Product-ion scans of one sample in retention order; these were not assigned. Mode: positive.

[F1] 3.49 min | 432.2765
strong (>30%): 133.085 89.059 177.110
medium (5-30%): 415.251 134.088 165.089 129.099
weak (<5%): 221.135 90.061 178.112 120.080 371.222 416.255 87.044

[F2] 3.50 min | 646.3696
strong (>30%): 234.106 300.190 213.158 282.179 185.164 147.075 646.371 201.121
medium (5-30%): 434.221 395.261 173.127 217.080 301.193 86.096

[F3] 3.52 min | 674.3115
strong (>30%): 428.247 218.111 339.200 183.147 344.125 200.101 211.142 201.085 247.072
medium (5-30%): 429.250 219.079 411.219 340.203 457.206

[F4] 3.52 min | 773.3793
strong (>30%): 532.238 326.168 227.100
medium (5-30%): 533.242 242.148 773.380 567.309 457.207 327.171 199.106 306.146 534.240 698.348 228.105

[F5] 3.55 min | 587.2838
strong (>30%): 233.126 143.116 502.232
medium (5-30%): 261.121 372.175 136.074 234.129 502.733 70.065 171.111 372.675 480.215 116.069 226.116

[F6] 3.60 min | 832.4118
strong (>30%): 317.143 832.412 516.277 488.282
medium (5-30%): 318.145 584.298 240.168 517.279 212.101 489.285 498.266 369.210 183.148 341.215

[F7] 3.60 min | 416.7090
strong (>30%): 120.079 183.147 155.080
medium (5-30%): 231.111 127.085 300.116 288.132 176.105 70.066 317.144 212.101 240.168 203.063 220.089

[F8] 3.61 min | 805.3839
strong (>30%): 428.210
medium (5-30%): 429.213 331.158 805.383 575.277 231.113
weak (<5%): 203.120 323.168 404.159 576.279 378.181 430.215 245.126 475.233

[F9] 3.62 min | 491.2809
strong (>30%): 136.074 185.163 279.130 116.069 213.157
medium (5-30%): 86.096 137.077 280.134 186.166
weak (<5%): 214.160 235.141 262.104 376.219 119.047

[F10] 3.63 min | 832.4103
strong (>30%): 317.142 832.410 516.276 488.282
medium (5-30%): 240.167 318.144 584.296 212.100 369.209 517.279 183.146 489.284 300.117 341.214

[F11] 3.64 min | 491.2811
strong (>30%): 136.074 185.163 116.069 279.131 213.157
medium (5-30%): 86.096 137.077 186.166 280.134
weak (<5%): 214.160 235.141 262.104 72.081 119.047

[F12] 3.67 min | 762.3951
strong (>30%): 292.126 647.333 136.074 227.173 421.167 199.178 258.105 518.292 227.100 181.095 648.336 762.395
medium (5-30%): 390.235 534.250

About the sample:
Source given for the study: food metagenome
Instrument: maXis
Preparation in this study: Ethanol extraction of food samples; C18 reversed-phase UHPLC on a Bruker maXis Impact, positive-mode LC-MS/MS.
Sample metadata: extract: ethanol; food group: Infant_formula_NFS; material: Formula (go max); method: C18 RP-UHPLC, positive mode, maXis Impact
Project: GFOP - Food - Plate15 grain
